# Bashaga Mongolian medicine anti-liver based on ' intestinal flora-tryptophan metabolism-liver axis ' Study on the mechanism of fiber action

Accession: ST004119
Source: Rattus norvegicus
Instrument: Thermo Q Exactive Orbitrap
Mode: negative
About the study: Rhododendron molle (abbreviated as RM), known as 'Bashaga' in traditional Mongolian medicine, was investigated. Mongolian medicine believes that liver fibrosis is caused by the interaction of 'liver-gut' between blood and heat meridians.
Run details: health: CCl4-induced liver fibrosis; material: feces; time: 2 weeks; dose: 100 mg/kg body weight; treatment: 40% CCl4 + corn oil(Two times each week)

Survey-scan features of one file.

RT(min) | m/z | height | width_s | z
2.88 | 417.097 | 1.5e5 | 10 | -
2.88 | 257.078 | 1.4e5 | 15 | -
2.88 | 214.072 | 1.3e5 | 17 | -
2.88 | 276.018 | 1.2e5 | 23 | -
2.88 | 234.044 | 1.1e5 | 15 | -
2.88 | 247.082 | 9.1e4 | 13 | -
2.88 | 205.071 | 7.9e4 | 15 | -
2.88 | 186.040 | 7.8e4 | 21 | -
2.88 | 283.130 | 7.5e4 | 15 | -
2.88 | 274.039 | 6.4e4 | 30 | -
2.88 | 326.135 | 6.2e4 | 15 | -
2.88 | 248.114 | 5.9e4 | 11 | -
2.88 | 304.050 | 5.7e4 | 21 | -
2.92 | 186.076 | 3.6e5 | 13 | -
2.92 | 262.039 | 3.3e5 | 10 | -
2.92 | 188.092 | 2.9e5 | 13 | -
2.92 | 477.172 | 2.6e5 | 8 | -
2.92 | 220.028 | 2.6e5 | 15 | -
2.92 | 138.019 | 1.8e5 | 11 | -
2.92 | 298.060 | 1.6e5 | 6 | -
2.92 | 264.055 | 1.4e5 | 13 | -
2.92 | 279.054 | 1.4e5 | 30 | -
2.92 | 215.140 | 1.3e5 | 13 | -
2.92 | 235.118 | 1.3e5 | 8 | -
2.92 | 283.049 | 1.3e5 | 13 | -
2.92 | 321.155 | 1.1e5 | 17 | -
2.92 | 286.003 | 1.1e5 | 11 | -
2.92 | 335.044 | 1.1e5 | 13 | -
2.92 | 293.088 | 9.5e4 | 19 | -
2.92 | 239.036 | 9.4e4 | 11 | -
2.92 | 215.056 | 8.9e4 | 25 | -
2.92 | 249.098 | 8.8e4 | 13 | -
2.92 | 255.098 | 8.7e4 | 19 | -
2.92 | 191.092 | 7.4e4 | 11 | -
2.92 | 289.086 | 6.3e4 | 17 | -
2.92 | 159.065 | 6.2e4 | 19 | -
2.92 | 329.136 | 5.8e4 | 11 | -
2.92 | 337.060 | 5.3e4 | 8 | -
2.92 | 227.103 | 5.0e4 | 30 | -
2.92 | 155.034 | 4.9e4 | 11 | -
